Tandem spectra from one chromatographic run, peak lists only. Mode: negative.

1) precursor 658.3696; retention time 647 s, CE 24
**50-100%** 61.9871
**5-20%** 67.0464,69.1001,106.9430,108.9762,198.2232,258.1108,551.4861,611.1564

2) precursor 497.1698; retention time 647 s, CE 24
**50-100%** 92.0760,497.1700
**20-50%** 92.0708,146.9655,171.9840,263.7916,444.2808,456.8157

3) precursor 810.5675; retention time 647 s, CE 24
**50-100%** 281.2502
**20-50%** 61.9871
**5-20%** 61.9401,61.9717,163.0538,263.8199,269.9208,401.8457,728.5552

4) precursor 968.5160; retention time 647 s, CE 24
**50-100%** 883.5326,884.5438
**20-50%** 642.9374,789.6897

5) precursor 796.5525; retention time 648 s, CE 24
**50-100%** 281.2498
**20-50%** 61.9870,92.0719,282.2536
**5-20%** 92.0778,115.9207,152.0572,646.9473,703.6910,728.5613,729.5633

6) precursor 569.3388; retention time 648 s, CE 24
**50-100%** 391.2366
**20-50%** 92.0752,121.0287,282.2255,392.2363,523.3300
**5-20%** 57.9045

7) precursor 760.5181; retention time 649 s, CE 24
**50-100%** 61.9870,281.2520
**20-50%** 54.0595,57.9619,92.0725,152.9950,321.1455,371.2484,405.8448

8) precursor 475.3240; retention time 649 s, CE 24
**50-100%** 311.1696,475.3237
**20-50%** 51.0356,60.9042,61.9868,281.2800

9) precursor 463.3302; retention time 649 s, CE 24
**50-100%** 59.0125
**20-50%** 61.9872
**5-20%** 56.0483,92.0726,92.0774,136.8851,153.1284,253.1415,311.1698,448.1073,461.3357

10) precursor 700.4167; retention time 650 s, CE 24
**50-100%** 61.9870,281.2501
**5-20%** 92.0755,202.8469,253.2201,255.2322,279.2346,319.9875,398.0646,419.2439,506.3171,518.5258,540.1259

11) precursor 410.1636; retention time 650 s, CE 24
**50-100%** 325.1856
**5-20%** 61.9870,92.0744,259.7705,326.1893,385.1432

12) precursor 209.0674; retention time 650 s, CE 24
**50-100%** 61.9870,92.0736,119.9617,191.0558,207.0121,209.0670
**20-50%** 59.0126,73.9559,76.9688,89.9243,98.0098,107.9251,119.9236,135.0614,151.9516,159.1896,164.8953,176.8576,177.8598

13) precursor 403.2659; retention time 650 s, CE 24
**50-100%** 403.2642
**20-50%** 61.9871,113.8963,151.9471,270.0374
**5-20%** 95.9922

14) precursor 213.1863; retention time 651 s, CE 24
**50-100%** 213.1857
**20-50%** 61.9869
**5-20%** 54.9202,56.9058,82.0908,123.0846,125.1378,158.0739,167.8722,168.9890,176.8919,180.0332,180.8584,197.9917,211.1735

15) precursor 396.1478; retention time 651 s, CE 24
**50-100%** 311.1703
**20-50%** 61.9871
**5-20%** 63.9592,83.0490,134.0597,312.1733,327.7428,339.1993

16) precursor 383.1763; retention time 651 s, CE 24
**50-100%** 59.0126
**20-50%** 92.0730,297.1536,323.1540
**5-20%** 61.9869,62.0823,70.9772,92.0783,139.0665,278.1294,324.1543,325.1850

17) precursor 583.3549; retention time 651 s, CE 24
**50-100%** 391.2342
**20-50%** 435.0755,449.3770,452.2707,510.8227,523.3300
**5-20%** 106.9423,236.1783

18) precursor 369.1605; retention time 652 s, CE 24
**50-100%** 61.9870,92.0726,311.1703
**20-50%** 114.0418,207.9188

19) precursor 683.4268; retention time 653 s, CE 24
**50-100%** 61.9871,115.9194,158.9747,505.3193,506.3267
**20-50%** 60.0625,75.0740,81.9685,92.0723,92.0777,100.9328,124.0065,333.9617,388.6957,389.0437

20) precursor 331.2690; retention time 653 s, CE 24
**50-100%** 331.2688
**20-50%** 55.9053,68.9177,107.9971,147.9247,238.0841
**5-20%** 51.9574

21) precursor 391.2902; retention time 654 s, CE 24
**50-100%** 59.0126
**0-5%** 60.0158,61.9871,71.0879,92.0732,108.0332,169.1756,254.9316,331.2688,344.9175

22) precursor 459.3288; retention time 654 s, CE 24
**50-100%** 459.3287
**5-20%** 51.0376
**0-5%** 51.0355,62.9970,69.8810,89.9976,92.0741,130.9667,229.2369,245.9221

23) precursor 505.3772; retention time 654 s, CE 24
**50-100%** 59.0126
**5-20%** 92.0737,445.3543,459.3302,460.3315
**0-5%** 304.7159,438.3913,446.3557,467.4019

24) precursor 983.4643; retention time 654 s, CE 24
**50-100%** 137.8457,168.0631,332.1142,342.0837,575.9992,653.7548,706.1249,883.5288
**20-50%** 87.9242

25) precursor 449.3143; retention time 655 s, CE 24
**50-100%** 61.9870,92.0730,269.0329
**20-50%** 88.8923,175.0954,182.9656

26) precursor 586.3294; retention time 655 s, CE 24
**50-100%** 61.9871
**0-5%** 69.0743,78.1128,85.0973,92.0748,360.1991,515.4709,561.6629

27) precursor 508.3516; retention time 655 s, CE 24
**50-100%** 59.0126,61.9871
**5-20%** 74.9465,92.0762,118.1119,218.9204,290.8134,314.6961,342.9023,393.3143,436.0363,503.0296

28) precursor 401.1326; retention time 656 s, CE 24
**50-100%** 92.0737,269.0353
**5-20%** 56.9735,65.9993,115.9198

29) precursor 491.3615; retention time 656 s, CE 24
**50-100%** 51.3585,52.7813,53.5965,58.1194,68.1201,69.1362,89.1936,92.1860,93.6326,111.7617,143.6471,159.2761,167.1395,208.8031,435.6614

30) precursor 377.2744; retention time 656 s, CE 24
**50-100%** 92.0760
**20-50%** 61.9869,92.0707,235.8773,325.0191

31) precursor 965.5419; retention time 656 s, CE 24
**50-100%** 883.5380,884.5351
**20-50%** 241.0125,283.2649
**5-20%** 81.9924,92.0764,104.8817,152.9958,253.0380,552.6067,554.4448,581.3057,785.0681

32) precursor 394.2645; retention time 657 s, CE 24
**50-100%** 59.0125,61.9870,325.1855
**20-50%** 311.1707
**5-20%** 261.2182

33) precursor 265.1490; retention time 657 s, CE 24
**50-100%** 265.1486
**20-50%** 61.9870
**5-20%** 52.9536,53.8973,92.0722

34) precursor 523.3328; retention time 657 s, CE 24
**50-100%** 61.9869,391.2347
**20-50%** 92.0741,141.9792
**5-20%** 239.9123

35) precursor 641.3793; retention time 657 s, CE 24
**50-100%** 92.0761,463.2807,505.3224
**20-50%** 61.9870,67.9196,134.1154,138.9296,199.9201,205.0210,250.8129,312.9131,328.1099,568.0953

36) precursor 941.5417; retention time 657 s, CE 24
**50-100%** 92.0722,859.5318
**20-50%** 92.0775,141.9686,152.9181,173.8109,241.0120,241.2470,248.9951,294.0388,326.1573,387.2729,860.5276,883.5320,918.4109
**5-20%** 119.9833

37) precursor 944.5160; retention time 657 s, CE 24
**50-100%** 241.0124,859.5344,860.5442
**20-50%** 303.0226

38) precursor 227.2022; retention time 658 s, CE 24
**50-100%** 227.2018
**5-20%** 59.0124,61.9871,92.0764
**0-5%** 66.0578,69.1029,92.0715,115.9193,225.1884

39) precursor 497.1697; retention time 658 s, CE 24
**50-100%** 92.0739,497.1697
**20-50%** 171.9837,485.8568
**5-20%** 61.9870,64.8877,150.9236,403.4317

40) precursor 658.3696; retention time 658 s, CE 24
**50-100%** 61.9870
**5-20%** 66.9435,81.9696,88.8629,135.0794,221.0126,397.3092,586.4278,620.1236

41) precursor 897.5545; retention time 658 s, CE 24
**50-100%** 92.0717,92.0772,146.9656,897.5453
**20-50%** 127.0001,152.9958,194.9600,281.2483,297.1993

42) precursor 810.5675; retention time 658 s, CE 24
**50-100%** 92.0732,281.2494
**5-20%** 61.9871,72.8849,83.9928,282.2534,720.7432,794.0789

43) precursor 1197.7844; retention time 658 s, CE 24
**50-100%** 88.0009,89.0235,92.0745,101.0233,117.0672,179.0555,227.7506,550.5929

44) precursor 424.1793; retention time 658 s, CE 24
**50-100%** 61.9869,339.2013
**20-50%** 340.2025
**5-20%** 240.2271,389.7856

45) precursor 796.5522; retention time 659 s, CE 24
**50-100%** 281.2493
**20-50%** 92.0717,728.5607
**5-20%** 61.9870,111.9609,430.5154,464.3199,588.6022

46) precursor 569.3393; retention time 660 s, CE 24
**50-100%** 391.2345
**20-50%** 392.2329
**5-20%** 76.0082,92.0729,174.1392,285.9226,399.2511,523.3290,524.3368

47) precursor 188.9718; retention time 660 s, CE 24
**50-100%** 160.9764
**20-50%** 59.0124,61.9870,121.0289,143.8677,188.9715
**5-20%** 54.9733,61.9537,120.9765,144.8660,146.9616,159.0142

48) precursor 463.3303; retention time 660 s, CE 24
**50-100%** 59.0125
**20-50%** 61.9871
**5-20%** 92.0723,92.0774,209.8947,311.1723,461.3383

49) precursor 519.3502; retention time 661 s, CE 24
**50-100%** 459.3285
**20-50%** 460.3320
**5-20%** 92.0735
**0-5%** 51.0374,57.9743,59.0125,61.9868,196.7755,219.8107,508.5971

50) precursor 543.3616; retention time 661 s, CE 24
**50-100%** 83.0238
**5-20%** 61.9870
**0-5%** 74.0318,84.0274,92.0721,92.0768,311.1688,524.8213

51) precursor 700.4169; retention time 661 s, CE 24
**50-100%** 61.9871,281.2499
**5-20%** 81.9415,92.0726,92.0776,183.8039,205.8598,209.8404,255.2333,278.1028,282.2545,414.9652,696.9043

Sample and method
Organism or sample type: Homo sapiens
MS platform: Thermo Q Exactive Orbitrap
Material: cultured cells
Genotype: IFITM3 overexpression
Strain: THP1
This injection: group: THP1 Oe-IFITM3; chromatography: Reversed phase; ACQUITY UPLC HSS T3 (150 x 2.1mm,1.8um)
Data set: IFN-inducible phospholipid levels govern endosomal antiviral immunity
